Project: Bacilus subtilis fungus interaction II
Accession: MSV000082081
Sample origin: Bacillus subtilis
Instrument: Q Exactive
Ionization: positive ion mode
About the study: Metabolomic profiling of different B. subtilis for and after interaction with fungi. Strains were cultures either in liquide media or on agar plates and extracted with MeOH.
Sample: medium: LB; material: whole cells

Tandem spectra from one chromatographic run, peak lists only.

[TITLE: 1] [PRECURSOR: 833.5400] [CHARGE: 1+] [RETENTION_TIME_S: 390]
# m/z	I(rel)
91.0577	33
153.0082	8
153.0220	7
164.1001	7
167.0558	14
213.0919	15
215.1062	9
231.1023	17
239.0963	11
241.0873	7
242.0451	7
249.1119	42
259.0963	49
277.1064	100
285.0097	12
295.1186	85
299.0615	46
300.0629	16
306.2427	9
307.1726	8
355.0702	15
356.0731	11
$$$$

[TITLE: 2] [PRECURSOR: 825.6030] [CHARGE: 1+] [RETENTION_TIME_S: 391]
# m/z	I(rel)
105.0551	4
171.0656	5
213.1979	3
248.0933	3
270.1471	3
288.1588	6
316.1556	3
317.2227	20
329.2654	3
334.1661	13
336.0129	3
352.1753	21
361.2139	5
365.1941	6
368.3181	3
374.2307	3
389.2074	17
391.2853	4
417.2985	5
477.3178	56
486.3527	38
519.6995	3
661.4630	5
765.5732	3
825.5991	100
$$$$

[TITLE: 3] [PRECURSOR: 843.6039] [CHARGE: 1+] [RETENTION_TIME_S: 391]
# m/z	I(rel)
85.9711	4
88.9716	4
91.9254	4
97.1352	4
191.0968	4
193.1335	31
232.1358	6
259.1462	5
277.1549	22
295.1638	7
296.1529	4
306.1355	5
323.1597	17
559.3389	5
589.6429	5
619.9235	5
671.4593	6
680.1019	5
783.5883	46
843.6012	100
$$$$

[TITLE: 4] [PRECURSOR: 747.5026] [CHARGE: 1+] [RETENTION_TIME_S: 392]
# m/z	I(rel)
91.0542	1
105.0700	1
121.0650	1
131.0854	1
133.1011	1
143.0856	1
159.0805	3
161.0962	3
171.0804	1
177.0912	3
187.0756	8
189.0911	4
205.0861	16
207.1015	1
215.0707	2
223.0967	5
233.0810	11
251.0915	29
269.1020	27
291.0835	1
317.1715	1
381.2277	1
403.2092	3
447.3490	1
463.2302	2
515.3341	2
575.3555	6
627.4632	1
635.3766	2
687.4810	10
747.5026	100
$$$$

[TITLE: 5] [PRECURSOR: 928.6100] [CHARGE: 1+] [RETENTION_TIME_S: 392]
# m/z	I(rel)
280.1686	12
298.1811	4
299.1641	4
308.1635	17
326.1749	21
329.6744	3
336.1606	4
344.1850	21
354.1696	6
372.0413	3
372.1830	15
379.9251	3
390.1925	16
447.2560	3
489.9640	3
580.0994	3
733.0215	3
868.5976	12
922.3296	4
928.6054	100
$$$$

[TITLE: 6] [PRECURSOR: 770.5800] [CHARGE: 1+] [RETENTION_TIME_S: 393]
# m/z	I(rel)
90.9767	9
158.9646	16
159.0800	2
187.0753	7
205.0865	15
215.0708	2
223.0972	9
226.9518	39
233.0811	15
251.0916	38
269.1021	100
294.9383	2
362.9278	8
381.2279	11
430.9156	4
476.1981	2
624.1838	2
770.5731	3
$$$$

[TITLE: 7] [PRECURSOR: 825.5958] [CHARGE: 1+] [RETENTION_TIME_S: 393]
# m/z	I(rel)
100.0841	3
130.1089	4
171.0652	5
193.9636	4
246.8003	4
317.2225	22
343.2023	5
361.2122	6
378.4238	5
389.2071	8
417.3002	8
477.3185	66
486.3564	29
661.4564	16
686.0504	4
825.6002	100
$$$$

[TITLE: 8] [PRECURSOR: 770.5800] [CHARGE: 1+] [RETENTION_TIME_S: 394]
# m/z	I(rel)
90.9769	13
145.0377	2
158.9646	24
177.0922	3
187.0759	4
205.0861	10
223.0968	3
226.9519	47
233.0809	5
251.0915	30
269.1020	100
305.7285	2
362.9262	12
381.2301	4
430.9167	9
$$$$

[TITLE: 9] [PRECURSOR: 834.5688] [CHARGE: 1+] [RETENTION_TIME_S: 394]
# m/z	I(rel)
79.0692	3
177.2284	4
208.0971	16
221.0828	4
226.1077	4
236.0929	7
239.0934	7
254.1020	14
259.0964	7
267.0858	7
268.0906	5
277.1070	19
285.0959	7
295.1177	8
299.0614	4
338.2330	8
366.2290	6
435.7008	4
468.2960	16
483.7306	4
538.3760	9
580.4204	8
692.5464	9
752.5632	6
774.5550	16
834.5757	100
$$$$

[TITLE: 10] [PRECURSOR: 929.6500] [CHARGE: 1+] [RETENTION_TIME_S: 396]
# m/z	I(rel)
89.0207	4
116.8386	3
122.9306	3
136.8481	4
174.1467	3
303.1686	6
321.1803	16
349.1772	5
367.1873	5
433.2356	4
489.3512	4
521.0786	4
563.3736	5
869.6225	36
929.6562	100
$$$$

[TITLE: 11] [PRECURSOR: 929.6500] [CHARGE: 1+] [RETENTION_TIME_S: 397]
# m/z	I(rel)
220.9662	2
247.9768	2
257.1651	3
303.1703	4
304.1565	3
321.1811	15
349.1747	5
367.1867	10
451.2445	5
563.3701	4
822.8513	3
869.6253	37
929.6603	100
$$$$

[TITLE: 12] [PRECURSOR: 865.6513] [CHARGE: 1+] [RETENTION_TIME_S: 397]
# m/z	I(rel)
135.1729	5
148.0863	6
155.0366	5
254.1523	6
272.1637	6
282.1475	9
300.1584	29
318.1702	10
328.1561	7
346.1657	100
364.1755	76
400.8785	6
461.7267	6
595.7704	6
732.5410	8
797.5139	40
$$$$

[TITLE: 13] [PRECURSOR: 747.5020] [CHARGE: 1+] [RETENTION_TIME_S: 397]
# m/z	I(rel)
133.1012	4
151.0758	2
159.0806	3
161.0963	5
177.0912	5
187.0756	4
189.0912	5
205.0862	32
223.0971	5
233.0811	11
251.0915	100
269.1019	13
381.2270	3
463.2302	3
575.3539	3
635.3773	3
687.4794	5
747.5024	83
$$$$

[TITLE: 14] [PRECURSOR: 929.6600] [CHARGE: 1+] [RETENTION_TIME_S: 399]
# m/z	I(rel)
272.1647	6
285.1610	4
303.1730	4
321.1810	23
349.1774	6
362.1630	4
367.1856	6
401.3101	3
451.2431	4
544.9634	4
563.3746	7
757.5436	11
869.6254	35
929.6723	100
$$$$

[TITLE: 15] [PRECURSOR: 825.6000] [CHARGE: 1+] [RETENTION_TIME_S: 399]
# m/z	I(rel)
171.0649	3
189.1390	3
194.1177	3
212.1287	2
216.0998	7
276.1206	11
303.2067	43
305.1730	2
317.1863	8
317.2226	30
325.1915	3
328.2278	2
343.2021	3
345.2179	71
361.2149	3
365.1881	3
388.2462	100
389.2086	16
417.2994	3
477.3188	26
575.4248	7
630.9738	2
653.4507	3
825.5987	65
$$$$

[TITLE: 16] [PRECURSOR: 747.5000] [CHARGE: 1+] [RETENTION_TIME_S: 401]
# m/z	I(rel)
85.9947	2
121.8711	2
132.1742	2
159.0803	3
159.8526	2
161.0963	4
177.0908	4
189.0911	3
205.0864	29
207.1032	3
215.0702	3
233.0809	25
234.1998	3
246.2622	2
251.0914	100
269.1024	19
307.9054	3
355.9760	2
358.8775	3
377.6680	3
450.9918	2
575.3530	5
687.4810	24
747.5011	94
$$$$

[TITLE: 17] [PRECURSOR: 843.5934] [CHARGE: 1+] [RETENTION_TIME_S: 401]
# m/z	I(rel)
91.9306	3
148.1534	2
193.1339	4
219.1752	8
231.1500	2
250.2633	2
259.1432	4
260.1297	3
277.1539	19
282.1490	2
300.1599	3
301.1649	3
305.1490	25
323.1620	7
346.1665	2
347.1676	3
380.8537	2
453.2966	2
537.3566	3
577.5841	2
597.0228	2
671.4556	4
761.6066	10
783.5862	48
843.5977	100
$$$$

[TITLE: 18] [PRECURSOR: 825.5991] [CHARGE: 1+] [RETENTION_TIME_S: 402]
# m/z	I(rel)
91.9301	4
95.9902	3
194.1173	11
216.0995	4
262.9854	3
263.0135	3
276.1206	17
291.2252	3
299.2122	3
303.2057	52
303.2347	4
312.1409	3
317.1860	15
317.2215	5
343.2048	3
345.1758	3
345.2177	95
345.2574	6
388.2461	100
389.2079	6
477.3211	5
575.4254	6
648.1982	3
825.5986	60
$$$$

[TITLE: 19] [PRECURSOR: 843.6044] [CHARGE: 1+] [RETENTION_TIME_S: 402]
# m/z	I(rel)
91.9321	2
107.0863	2
193.1345	11
212.7682	2
219.1757	3
231.1495	2
232.1337	3
259.1453	8
277.1540	21
278.1397	3
300.1605	10
305.1484	21
310.1572	2
323.1623	10
346.1668	3
347.1716	2
457.2752	2
497.3372	4
671.4616	10
761.6073	11
783.5872	45
843.6016	100
$$$$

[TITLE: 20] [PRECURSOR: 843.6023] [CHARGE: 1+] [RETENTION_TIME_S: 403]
# m/z	I(rel)
190.9020	1
193.1344	6
219.1743	3
232.1341	2
259.1439	5
277.1541	9
295.1644	2
300.1588	3
305.1488	10
323.1607	5
346.1682	5
407.2918	2
649.4824	3
671.4587	2
761.6044	9
783.5865	30
800.1791	1
843.6020	100
$$$$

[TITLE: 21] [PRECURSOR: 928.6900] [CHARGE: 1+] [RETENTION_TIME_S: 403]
# m/z	I(rel)
80.9514	2
173.1412	2
179.0708	3
210.0090	2
242.1541	3
243.1367	3
244.1703	4
247.7726	2
247.8054	3
270.1482	13
288.1585	9
298.1429	5
316.1541	5
326.1759	3
334.1674	5
362.1595	11
380.1688	4
390.1877	3
412.9774	3
532.2852	4
644.4136	5
666.8596	3
756.5399	9
868.6633	13
918.2031	3
928.6880	100
$$$$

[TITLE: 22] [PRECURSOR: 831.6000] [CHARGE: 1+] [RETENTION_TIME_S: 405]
# m/z	I(rel)
175.0105	2
184.7955	1
219.0653	2
221.0808	7
238.0448	2
247.0596	11
265.0714	8
335.2197	2
354.9939	2
436.7562	2
719.4699	12
831.5972	100
$$$$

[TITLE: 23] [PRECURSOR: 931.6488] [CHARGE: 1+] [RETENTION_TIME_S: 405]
# m/z	I(rel)
115.8962	2
169.1023	3
182.8945	2
185.0962	6
199.0747	3
201.0915	2
203.1076	3
213.0914	21
215.1075	9
231.1017	17
241.0863	22
243.1040	3
245.0811	2
249.1132	3
259.0964	37
261.1122	3
269.0800	2
277.1076	18
287.0915	28
294.8575	2
295.1185	7
305.1021	16
323.1122	35
371.8852	2
465.3580	2
587.3583	6
699.4797	3
759.4995	3
811.6052	3
833.0269	2
871.6406	13
931.6506	100
$$$$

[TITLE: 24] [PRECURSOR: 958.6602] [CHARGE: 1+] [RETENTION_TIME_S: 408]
# m/z	I(rel)
91.9254	2
268.1694	4
286.1800	8
296.1646	8
314.1743	18
324.1604	10
332.1844	4
342.1714	16
360.1816	8
370.1644	4
388.1768	9
398.8621	2
406.1887	3
429.8073	2
472.4245	3
614.3704	4
786.5108	5
840.7950	3
898.6342	11
958.6574	100
$$$$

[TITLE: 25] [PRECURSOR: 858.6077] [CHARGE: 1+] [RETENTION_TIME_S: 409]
# m/z	I(rel)
100.8855	5
281.3147	5
293.1722	100
311.1121	23
335.2186	9
367.1704	5
391.2818	7
475.0594	5
585.1110	6
858.6047	93
$$$$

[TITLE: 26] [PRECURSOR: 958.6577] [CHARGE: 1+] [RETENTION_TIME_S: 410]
# m/z	I(rel)
159.0805	2
166.1121	2
222.1134	1
268.1697	7
286.1814	6
296.1652	15
298.1820	1
314.1744	13
324.1605	9
326.1777	1
332.1878	2
342.1710	11
344.1844	1
360.1827	6
370.1667	7
388.1750	9
406.1888	5
495.1332	2
516.0876	2
610.7688	1
614.3677	6
721.3463	1
726.4918	2
786.5171	3
838.6212	3
898.6373	15
958.6590	100
$$$$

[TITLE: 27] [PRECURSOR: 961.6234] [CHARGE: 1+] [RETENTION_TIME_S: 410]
# m/z	I(rel)
217.0857	5
239.1077	18
247.2412	5
251.2125	6
257.1174	38
267.1020	28
275.1272	10
285.1122	43
303.1222	43
313.1077	9
321.1332	9
329.3795	5
331.1174	31
349.1273	49
367.1409	7
437.3498	6
864.1690	6
901.6002	10
961.6216	100
$$$$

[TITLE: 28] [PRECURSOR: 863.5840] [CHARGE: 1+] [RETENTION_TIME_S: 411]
# m/z	I(rel)
91.8653	1
123.8328	1
127.9938	1
201.0925	5
203.1086	4
205.0876	2
219.1020	10
229.0856	3
231.1026	2
247.0962	19
249.1130	2
255.2169	1
261.1116	2
265.1080	10
275.0909	15
283.1168	2
293.1022	16
311.1124	19
331.1896	1
505.2684	2
519.2941	2
691.4395	2
803.5692	10
806.7282	2
863.5862	100
$$$$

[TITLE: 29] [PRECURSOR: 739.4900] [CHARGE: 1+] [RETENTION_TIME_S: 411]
# m/z	I(rel)
126.9615	2
182.0852	2
198.9739	25
205.1005	2
224.7663	2
246.8060	2
312.2190	2
393.0906	2
423.1923	3
527.5540	3
549.7537	2
575.4274	15
620.7767	3
739.4909	100
$$$$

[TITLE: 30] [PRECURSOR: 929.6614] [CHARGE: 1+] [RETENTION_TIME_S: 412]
# m/z	I(rel)
142.0868	5
149.1218	3
316.1555	4
321.1803	24
367.1871	7
433.3071	5
708.4312	5
869.6237	22
929.6691	100
$$$$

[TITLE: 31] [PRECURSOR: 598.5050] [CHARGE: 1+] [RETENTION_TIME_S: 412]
# m/z	I(rel)
109.0649	31
153.0546	8
155.0706	2
181.0498	100
199.0602	63
$$$$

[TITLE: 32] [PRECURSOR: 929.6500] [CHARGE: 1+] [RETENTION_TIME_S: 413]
# m/z	I(rel)
144.0482	6
264.2634	6
288.1588	5
303.1726	24
321.1811	42
349.1776	11
367.1857	13
718.8843	6
734.4229	7
869.6252	34
929.6610	100
$$$$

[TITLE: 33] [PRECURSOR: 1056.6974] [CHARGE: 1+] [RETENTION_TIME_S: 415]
# m/z	I(rel)
130.0029	6
199.7980	6
201.8331	6
237.7369	7
334.1807	10
352.1921	38
362.1729	13
370.2007	13
380.1850	28
398.2001	8
416.2097	7
426.1919	10
689.2045	8
879.7050	8
1056.6998	100
$$$$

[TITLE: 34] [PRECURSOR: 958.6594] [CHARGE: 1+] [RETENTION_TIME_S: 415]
# m/z	I(rel)
91.9252	3
94.9976	2
179.0296	2
268.1695	4
269.1558	2
296.1643	17
298.1790	3
309.9660	2
314.1743	20
324.1589	14
328.1526	2
332.1866	2
342.1707	26
360.1828	8
370.1667	9
378.0540	2
388.1756	17
406.1887	11
487.1484	2
614.3697	8
654.3467	2
726.4869	4
786.5118	7
838.6182	8
898.6351	16
958.6604	100
$$$$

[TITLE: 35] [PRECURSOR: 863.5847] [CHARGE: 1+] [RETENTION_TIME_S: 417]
# m/z	I(rel)
201.0906	7
209.0816	6
219.1019	24
227.0921	22
229.0865	18
233.0811	17
247.0966	63
265.1084	8
275.0905	30
293.1014	51
311.1116	56
325.3190	5
367.1746	5
803.5671	5
863.5847	100
$$$$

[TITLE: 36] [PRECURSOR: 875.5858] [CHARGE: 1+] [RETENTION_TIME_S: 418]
# m/z	I(rel)
153.0559	1
173.0596	4
173.0970	2
179.0713	2
185.0967	3
191.0712	1
199.0758	2
201.0913	2
203.1064	5
213.0913	18
215.1077	3
231.1018	23
233.1179	2
241.0863	9
243.1018	2
249.1121	3
259.0966	64
261.1115	3
277.1063	17
287.0913	15
295.1176	2
305.1022	42
314.1418	1
323.1124	27
445.2571	6
531.2917	2
591.3154	2
608.8435	1
643.4156	1
693.3152	1
703.4381	7
763.4540	2
815.5674	13
832.6130	2
852.4166	1
875.5862	100
$$$$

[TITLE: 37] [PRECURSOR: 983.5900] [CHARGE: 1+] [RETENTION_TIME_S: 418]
# m/z	I(rel)
85.0284	3
364.1115	3
533.0076	4
604.8006	4
645.3445	20
673.3729	19
908.4672	4
915.6022	100
$$$$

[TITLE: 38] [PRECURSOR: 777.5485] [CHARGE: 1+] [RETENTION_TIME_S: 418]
# m/z	I(rel)
91.9538	1
133.0645	2
144.1326	1
161.0604	1
175.0757	5
177.0917	3
193.0867	8
195.1021	4
203.0709	5
211.0961	1
221.0812	15
223.0960	2
239.0921	15
243.2451	1
249.0762	8
257.1020	1
267.0864	34
277.1409	1
285.0968	25
335.2209	1
363.8226	1
442.8139	1
447.3479	1
472.5146	1
493.2777	2
501.4785	1
605.4019	6
665.4186	5
717.5294	9
777.5485	100
$$$$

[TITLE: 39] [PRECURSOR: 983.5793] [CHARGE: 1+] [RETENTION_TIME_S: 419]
# m/z	I(rel)
205.2631	4
405.1382	4
433.1726	4
645.3470	15
673.3762	14
694.2280	4
915.6008	100
$$$$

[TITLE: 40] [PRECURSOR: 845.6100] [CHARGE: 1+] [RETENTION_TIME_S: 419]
# m/z	I(rel)
84.9358	1
91.9302	2
129.8584	1
189.0916	6
191.0710	3
205.0861	2
207.1023	10
217.0884	2
235.0965	14
261.0762	2
279.0872	6
297.0987	2
337.0893	2
355.2792	2
368.3742	1
449.2172	3
489.6544	2
561.3395	3
673.4636	7
720.0721	2
733.4891	7
785.5914	10
845.6124	100
$$$$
